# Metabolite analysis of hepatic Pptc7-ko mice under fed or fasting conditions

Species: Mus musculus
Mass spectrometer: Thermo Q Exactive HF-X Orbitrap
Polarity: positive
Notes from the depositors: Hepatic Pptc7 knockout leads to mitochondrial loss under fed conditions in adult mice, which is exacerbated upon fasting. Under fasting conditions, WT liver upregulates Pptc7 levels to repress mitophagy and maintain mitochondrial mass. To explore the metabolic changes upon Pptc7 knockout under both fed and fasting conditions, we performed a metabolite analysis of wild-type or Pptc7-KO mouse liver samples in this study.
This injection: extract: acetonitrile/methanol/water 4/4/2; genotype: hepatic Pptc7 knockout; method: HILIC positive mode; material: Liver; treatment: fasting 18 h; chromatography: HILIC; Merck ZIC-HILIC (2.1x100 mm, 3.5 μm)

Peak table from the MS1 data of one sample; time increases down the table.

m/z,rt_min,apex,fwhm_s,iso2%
755.541,6.67,4.2e5,11,-
762.504,6.68,3.7e6,12,-
362.326,6.68,3.3e6,11,-
623.502,6.68,2.5e6,10,-
802.476,6.68,8.9e5,14,-
808.485,6.68,8.9e5,10,-
784.488,6.68,6.2e5,11,-
100.051,6.68,3.5e5,18,-
892.693,6.69,5.9e5,29,-
167.129,6.70,3.2e5,66,-
599.503,6.71,1.3e6,11,-
722.508,6.71,1.0e6,28,-
313.103,6.71,5.1e5,9,-
778.477,6.71,4.6e5,7,-
289.293,6.71,4.2e5,46,-
258.108,6.71,4.0e5,13,-
785.490,6.71,3.7e5,12,-
460.268,6.72,7.4e5,116,-
434.399,6.72,5.4e5,9,-
330.336,6.73,7.8e5,34,-
254.117,6.77,3.5e5,13,-
111.092,6.79,1.8e6,32,-
126.066,6.79,4.6e5,16,-
192.944,6.79,4.3e5,19,-
212.095,6.80,1.5e6,179,-
332.330,6.81,3.3e6,28,-
107.967,6.81,2.2e6,24,-
601.518,6.81,1.1e6,9,-
603.533,6.81,9.3e5,8,-
270.315,6.81,5.2e5,27,-
234.077,6.81,5.0e5,28,-
701.408,6.82,1.4e6,205,-
305.303,6.82,1.2e6,32,-
360.362,6.82,4.1e5,30,-
79.990,6.83,2.5e6,24,-
265.100,6.83,6.8e5,8,-
166.097,6.83,3.9e5,15,-
180.032,6.83,3.0e5,16,-
148.993,6.84,2.0e6,274,-
686.438,6.85,2.1e6,29,-
316.222,6.85,5.1e5,13,-
473.264,6.85,4.4e5,30,-
107.967,6.86,2.1e6,10,-
736.488,6.87,3.9e5,16,-
190.020,6.87,3.2e5,23,-
432.274,6.88,2.9e6,8,-
714.505,6.88,1.6e6,10,-
334.294,6.88,8.1e5,8,-
257.074,6.88,4.6e5,14,-
480.277,6.89,4.0e6,11,-
738.503,6.89,3.8e6,7,-
721.506,6.89,2.0e6,29,-
575.502,6.89,1.6e6,8,-
726.461,6.89,7.7e5,25,-
265.154,6.89,7.5e5,14,-
272.294,6.89,7.2e5,32,-
760.487,6.89,6.7e5,8,-
754.477,6.89,4.5e5,7,-
645.239,6.89,4.1e5,9,-
277.921,6.89,3.7e5,18,-
304.284,6.89,3.2e5,26,-
703.412,6.89,3.2e5,19,-
750.519,6.89,3.1e5,20,-
313.284,6.90,2.0e6,23,-
120.966,6.91,1.0e6,32,-
238.143,6.91,3.4e5,11,-
218.943,6.92,3.9e5,19,-
189.970,6.92,3.2e5,32,-
866.531,6.93,5.2e5,15,-
205.943,6.93,4.1e5,47,-
124.112,6.94,8.1e5,23,-
239.106,6.94,7.1e5,11,-
356.279,6.94,4.5e5,11,-
144.138,6.94,3.9e5,12,-
104.107,6.95,2.1e6,24,-
158.154,6.95,1.3e6,11,-
102.034,6.95,3.5e5,18,-
244.263,6.96,2.3e6,42,-
115.123,6.96,1.8e6,15,-
139.131,6.96,8.1e5,39,-
123.117,6.96,4.5e5,9,-
865.527,6.97,9.6e5,17,-
156.102,6.97,9.5e5,12,-
284.972,6.97,5.1e5,18,-
462.393,6.97,4.9e5,11,-
482.323,6.97,4.4e5,12,-
502.293,6.97,3.7e5,14,-
300.326,6.97,3.1e5,24,-
125.107,6.98,1.8e6,8,-
261.163,6.98,1.6e6,10,-
332.096,6.98,1.5e6,6,-
138.055,6.98,1.0e6,17,-
113.107,6.98,6.5e5,21,-
238.104,6.98,5.4e5,18,-
343.295,6.98,4.5e5,4,-
169.133,6.98,4.4e5,17,-
259.282,6.98,4.3e5,23,-
559.150,6.98,3.5e5,3,-
307.043,6.99,3.1e6,6,8
286.310,6.99,1.2e6,29,-
913.527,6.99,1.1e6,9,-
889.527,6.99,9.7e5,9,-
165.113,6.99,7.2e5,22,-
267.116,6.99,6.5e5,10,-
805.052,6.99,5.8e5,3,-
454.292,6.99,5.2e5,24,-
139.123,6.99,5.1e5,37,-
170.092,6.99,4.3e5,26,-
206.077,6.99,3.9e5,25,-
216.123,6.99,3.7e5,25,-
186.221,6.99,3.4e5,31,-
932.531,6.99,3.4e5,3,-
102.128,7.00,3.1e6,15,-
909.544,7.00,2.7e6,7,-
196.180,7.00,1.6e6,10,-
231.170,7.00,9.6e5,16,-
702.412,7.00,7.2e5,155,-
526.292,7.00,5.9e5,23,-
836.545,7.00,5.6e5,6,-
893.696,7.00,4.4e5,27,-
860.542,7.00,4.4e5,4,-
917.555,7.00,4.0e5,5,-
925.516,7.00,3.3e5,2,-
306.263,7.00,3.2e5,7,-
907.525,7.00,3.2e5,3,-
256.299,7.01,1.9e6,18,-
346.237,7.01,5.0e5,10,-
94.045,7.01,4.0e5,6,-
192.138,7.01,3.7e5,5,-
819.065,7.01,3.6e5,3,-
91.055,7.01,3.4e5,12,-
141.138,7.01,3.1e5,7,-
854.565,7.02,3.8e6,8,-
818.566,7.02,1.1e6,8,-
884.545,7.02,6.6e5,6,-
885.548,7.02,6.5e5,4,-
563.264,7.02,4.8e5,6,-
314.341,7.02,3.2e5,20,-
844.524,7.03,3.7e6,7,29
887.562,7.03,3.2e6,5,-
904.588,7.03,2.9e6,5,-
766.572,7.03,1.4e6,6,-
790.572,7.03,1.1e6,8,-
625.518,7.03,1.1e6,6,-
221.132,7.03,7.8e5,13,-
849.558,7.03,7.2e5,6,-
872.556,7.03,6.9e5,7,-
852.548,7.03,6.5e5,9,-
816.547,7.03,5.7e5,6,-
870.541,7.03,4.9e5,7,-
862.629,7.03,3.7e5,6,-
849.615,7.03,3.5e5,4,-
240.101,7.04,1.5e6,9,-
818.604,7.04,1.0e6,7,-
842.563,7.04,5.5e5,5,-
391.331,7.04,5.4e5,10,-
820.583,7.05,4.0e6,8,-
794.604,7.05,2.6e6,7,-
792.552,7.05,2.4e6,9,-
824.616,7.05,1.4e6,6,-
858.592,7.05,1.3e6,7,-
792.588,7.05,1.3e6,7,-
848.553,7.05,1.3e6,8,-
905.592,7.05,1.2e6,6,-
860.614,7.05,1.1e6,6,-
826.533,7.05,9.9e5,8,-
476.300,7.05,7.8e5,9,-
806.060,7.05,6.9e5,7,-
848.613,7.05,6.9e5,6,-
889.571,7.05,6.5e5,6,-
886.552,7.05,5.6e5,6,-
820.619,7.05,5.2e5,6,-
818.055,7.05,4.9e5,6,-
363.300,7.06,1.0e6,10,-
599.503,7.07,9.2e5,5,-
791.577,7.07,5.6e5,5,-
802.535,7.08,1.6e6,11,-
819.609,7.08,6.2e5,6,-
101.108,7.08,5.8e5,16,-
772.547,7.08,5.0e5,10,-
820.522,7.09,2.6e6,10,-
798.596,7.09,9.3e5,9,-
767.576,7.09,6.6e5,8,-
825.617,7.09,6.1e5,6,-
140.011,7.09,4.7e5,8,-
795.569,7.10,8.9e5,13,-
125.000,7.10,5.3e5,8,-
174.149,7.11,1.9e6,13,-
796.618,7.11,6.2e5,11,-
768.552,7.12,2.2e6,10,-
768.588,7.12,1.7e6,8,-
821.527,7.12,1.4e6,10,-
814.622,7.12,1.2e6,10,-
803.540,7.12,8.8e5,10,-
799.543,7.12,6.2e5,9,-
601.516,7.12,4.0e5,3,-
800.616,7.13,1.8e6,7,-
106.046,7.13,3.3e5,3,-
132.048,7.14,2.2e6,12,-
824.552,7.14,1.1e6,9,-
